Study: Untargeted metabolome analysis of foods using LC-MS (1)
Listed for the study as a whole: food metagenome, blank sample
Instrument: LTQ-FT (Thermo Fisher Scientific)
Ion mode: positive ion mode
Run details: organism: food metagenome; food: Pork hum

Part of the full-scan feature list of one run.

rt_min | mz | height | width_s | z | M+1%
12.11 | 560.320 | 1.5e5 | 18 | - | -
12.15 | 843.092 | 2.4e5 | 94 | - | -
12.15 | 727.245 | 5.2e4 | 15 | - | -
12.19 | 638.261 | 1.1e5 | 18 | - | -
12.19 | 690.281 | 9.1e4 | 12 | - | -
12.19 | 846.056 | 8.5e4 | 20 | - | -
12.24 | 690.171 | 2.4e5 | 36 | - | -
12.24 | 528.121 | 7.6e4 | 14 | - | -
12.36 | 552.131 | 1.8e5 | 11 | - | -
12.36 | 736.165 | 1.7e5 | 15 | - | -
12.36 | 370.051 | 1.7e5 | 15 | - | -
12.36 | 574.115 | 1.1e5 | 11 | - | -
12.42 | 854.252 | 1.1e5 | 15 | - | -
12.42 | 873.304 | 6.1e4 | 25 | - | -
12.42 | 443.115 | 5.6e4 | 22 | - | -
12.49 | 205.068 | 1.7e5 | 53 | - | -
12.49 | 205.118 | 6.7e4 | 11 | - | -
12.49 | 507.190 | 6.1e4 | 36 | - | -
12.56 | 339.092 | 1.9e5 | 22 | - | -
12.56 | 529.173 | 1.2e5 | 25 | - | -
12.56 | 346.040 | 1.0e5 | 15 | - | -
12.56 | 425.080 | 5.2e4 | 22 | - | -
12.61 | 243.118 | 8.7e4 | 18 | - | -
12.61 | 377.047 | 5.7e4 | 18 | - | -
12.61 | 713.254 | 4.5e4 | 19 | - | -
12.73 | 372.038 | 4.5e4 | 25 | - | -
12.79 | 855.239 | 2.0e5 | 29 | 1 | 35
12.79 | 893.104 | 1.8e5 | 14 | - | -
12.79 | 496.108 | 1.6e5 | 22 | - | -
12.79 | 1041.242 | 1.0e5 | 14 | - | -
12.79 | 747.089 | 8.9e4 | 25 | - | -
12.79 | 609.086 | 6.9e4 | 18 | - | -
12.79 | 696.868 | 4.3e4 | 14 | - | -
12.84 | 1415.181 | 2.3e5 | 14 | - | -
12.84 | 512.140 | 8.9e4 | 14 | - | -
12.84 | 447.031 | 8.6e4 | 22 | - | -
12.84 | 675.742 | 7.1e4 | 32 | - | -
12.84 | 931.103 | 5.4e4 | 14 | - | -
12.84 | 595.090 | 4.8e4 | 22 | - | -
12.90 | 247.042 | 1.5e5 | 32 | - | -
